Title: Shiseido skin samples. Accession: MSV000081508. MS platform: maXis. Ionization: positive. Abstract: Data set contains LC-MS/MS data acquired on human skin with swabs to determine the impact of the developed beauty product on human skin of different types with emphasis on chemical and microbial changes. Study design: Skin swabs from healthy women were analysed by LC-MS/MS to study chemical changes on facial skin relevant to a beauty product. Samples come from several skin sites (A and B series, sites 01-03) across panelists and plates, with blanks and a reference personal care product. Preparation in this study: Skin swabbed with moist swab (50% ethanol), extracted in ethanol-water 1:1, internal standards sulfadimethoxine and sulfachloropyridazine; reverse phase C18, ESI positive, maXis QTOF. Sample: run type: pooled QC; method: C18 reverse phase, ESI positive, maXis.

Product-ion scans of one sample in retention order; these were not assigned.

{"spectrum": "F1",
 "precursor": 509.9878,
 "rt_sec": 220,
 "x": [225.933,246.922,247.930,250.916,300.972,320.909,321.933,330.966,345.897,360.388,369.012,372.926,374.828,376.464,378.827,388.478,411.853,415.870,446.839,449.891,455.821,464.888,483.797,488.293,494.852,495.669,495.890,498.501,502.284,504.924,505.995,506.783,507.498],
 "i": [22,16,28,25,8,13,15,18,37,30,29,4,23,21,19,27,18,5,17,8,19,27,17,22,18,8,22,67,34,9,23,23,100]}

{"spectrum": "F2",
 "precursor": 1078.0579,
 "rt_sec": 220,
 "x": [157.047,157.083,158.087,245.071,352.860,752.706,756.683,760.685,819.506,844.109,867.606,868.629,902.910,931.577,1019.088],
 "i": [18,100,9,7,5,6,8,10,7,8,15,8,8,7,6]}

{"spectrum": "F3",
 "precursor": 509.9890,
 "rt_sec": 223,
 "x": [168.955,220.051,242.900,272.881,332.311,350.980,386.473,392.852,397.889,420.385,433.952,443.153,451.501,453.955,460.801,461.029,465.870,472.911,482.792,484.280,484.480,498.482,507.497,507.997],
 "i": [40,21,7,34,63,24,62,29,19,27,47,50,57,30,30,26,31,30,36,22,36,71,100,40]}

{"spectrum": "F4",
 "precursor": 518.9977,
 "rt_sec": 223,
 "x": [246.917,249.896,316.094,340.843,347.818,375.173,397.889,399.413,407.215,407.904,410.830,417.307,423.801,433.941,442.486,446.833,448.004,469.722,469.834,471.013,476.836,487.563,498.489,507.498,508.016,516.503,517.321],
 "i": [10,12,12,13,23,16,11,13,15,15,10,13,17,10,11,13,13,14,20,8,8,20,48,100,13,11,11]}

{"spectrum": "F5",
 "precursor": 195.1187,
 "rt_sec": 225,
 "x": [109.065,133.083,158.969,159.977,176.981,178.970,179.089,185.087,195.121],
 "i": [27,94,36,28,100,22,20,6,67]}

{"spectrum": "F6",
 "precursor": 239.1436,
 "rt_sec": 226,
 "x": [89.060,128.868,195.137,197.002,199.198,205.108,214.929,232.219,239.145],
 "i": [32,6,5,10,8,32,13,30,100]}

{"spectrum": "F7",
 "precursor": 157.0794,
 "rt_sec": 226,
 "x": [133.974,137.143,142.067,157.081],
 "i": [31,3,18,100]}

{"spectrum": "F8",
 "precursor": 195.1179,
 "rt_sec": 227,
 "x": [89.061,133.084,135.045,137.136,158.956,176.978,177.984,195.122],
 "i": [49,58,44,49,72,100,36,90]}

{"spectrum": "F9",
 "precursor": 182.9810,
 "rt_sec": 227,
 "x": [97.970,102.967,113.964,115.969,124.953,131.971,149.065,151.064,159.969,160.969,162.005,162.058,175.979,177.981],
 "i": [52,21,18,39,19,20,31,26,100,17,15,11,30,25]}

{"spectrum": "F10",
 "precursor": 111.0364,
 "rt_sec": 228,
 "x": [79.016,87.004,91.031],
 "i": [100,77,81]}

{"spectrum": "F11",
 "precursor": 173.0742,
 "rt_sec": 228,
 "x": [118.953,130.043,149.937,156.973,173.076],
 "i": [15,3,11,9,100]}

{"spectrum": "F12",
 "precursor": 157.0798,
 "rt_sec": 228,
 "x": [95.088,111.114,150.992],
 "i": [100,73,54]}

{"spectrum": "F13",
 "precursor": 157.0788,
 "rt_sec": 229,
 "x": [103.093,120.984,124.974,125.969],
 "i": [19,90,100,18]}

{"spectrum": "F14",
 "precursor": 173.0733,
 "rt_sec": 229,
 "x": [106.961,149.063,156.972,167.948,173.076],
 "i": [4,12,12,10,100]}

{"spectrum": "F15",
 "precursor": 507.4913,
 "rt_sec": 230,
 "x": [248.906,305.917,308.338,314.854,317.854,329.875,330.958,355.891,362.408,371.839,374.809,377.792,384.858,386.693,390.811,395.308,397.473,398.782,400.990,401.777,411.021,416.853,417.878,421.494,426.900,430.877,434.802,447.868,460.510,464.858,470.789,490.998,498.488,504.981,507.496],
 "i": [16,31,18,12,22,28,30,9,5,13,14,26,18,18,13,15,20,27,17,17,14,10,15,4,23,19,21,23,34,9,19,13,36,15,100]}

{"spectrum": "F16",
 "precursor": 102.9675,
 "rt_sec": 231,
 "x": [79.018,79.041,84.959,88.022,89.022,90.018,97.025],
 "i": [28,44,100,45,19,29,29]}

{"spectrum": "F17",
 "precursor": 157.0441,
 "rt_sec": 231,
 "x": [102.011,115.968,115.999,139.005,143.849,145.989,157.046],
 "i": [16,21,17,14,11,13,100]}

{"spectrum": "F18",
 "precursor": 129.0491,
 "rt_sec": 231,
 "x": [92.939,98.513,129.051],
 "i": [27,20,100]}

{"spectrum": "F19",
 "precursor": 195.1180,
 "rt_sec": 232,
 "x": [107.107,131.975,141.952,151.094,158.967,167.970,176.979,177.008,177.153,177.977,178.976,184.958],
 "i": [10,6,12,19,19,11,100,12,9,21,9,18]}

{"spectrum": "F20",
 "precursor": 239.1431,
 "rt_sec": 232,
 "x": [133.084,181.061,195.116,220.053,223.053,223.121],
 "i": [100,49,42,43,35,32]}

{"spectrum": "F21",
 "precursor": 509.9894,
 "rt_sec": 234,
 "x": [171.006,186.988,208.030,211.061,245.931,250.905,334.854,353.131,368.883,384.894,386.881,391.862,395.480,398.829,410.853,410.908,411.932,417.208,423.779,433.932,436.887,445.922,446.778,458.812,490.015,492.147,492.358,493.816,494.811,498.485,507.494,508.340],
 "i": [31,32,57,32,34,38,33,5,38,45,36,43,33,25,17,32,27,33,40,44,30,30,31,47,22,8,57,40,25,100,46,50]}

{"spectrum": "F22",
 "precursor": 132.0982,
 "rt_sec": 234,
 "x": [86.097,113.961,115.961],
 "i": [80,100,66]}

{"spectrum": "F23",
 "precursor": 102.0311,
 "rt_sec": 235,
 "x": [84.959,88.025,100.033],
 "i": [100,26,29]}

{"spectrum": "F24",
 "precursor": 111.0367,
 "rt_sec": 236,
 "x": [88.024,91.063,97.027,100.027,109.035],
 "i": [77,8,100,23,38]}

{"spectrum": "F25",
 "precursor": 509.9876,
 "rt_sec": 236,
 "x": [263.054,321.923,333.350,333.811,344.841,355.391,357.105,383.790,409.805,415.255,415.711,419.031,419.824,431.947,433.953,444.025,446.860,450.305,457.818,461.891,468.899,471.935,474.819,488.803,498.444,498.495,498.607,499.000,505.824,507.498,508.003],
 "i": [14,17,18,22,14,18,26,26,14,15,8,18,23,11,20,19,7,15,5,13,10,17,20,17,12,79,15,20,29,100,18]}

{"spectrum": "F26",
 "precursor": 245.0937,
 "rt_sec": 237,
 "x": [243.076,245.098],
 "i": [9,100]}

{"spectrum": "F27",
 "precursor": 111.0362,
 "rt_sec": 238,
 "x": [87.001,88.023,95.049,97.027,100.027],
 "i": [21,100,30,65,21]}

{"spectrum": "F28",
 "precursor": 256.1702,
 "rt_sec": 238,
 "x": [89.058,151.102,177.124,238.905,238.953,239.148,240.145],
 "i": [22,17,15,15,11,100,12]}

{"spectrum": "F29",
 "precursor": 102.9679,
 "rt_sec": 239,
 "x": [84.958,88.023,94.991,97.029,102.966],
 "i": [35,100,35,36,30]}

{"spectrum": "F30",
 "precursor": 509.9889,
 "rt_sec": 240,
 "x": [183.948,243.945,247.934,249.001,265.877,306.874,339.976,342.929,372.938,381.874,431.915,431.938,433.335,441.996,443.898,449.285,451.490,454.927,456.042,462.003,472.793,477.037,480.441,482.769,486.790,489.804,498.494,499.494,506.824,507.179,507.497,508.021],
 "i": [11,9,14,15,25,9,16,12,6,20,15,14,21,9,14,10,17,21,14,5,15,7,11,21,15,30,88,20,10,8,100,22]}
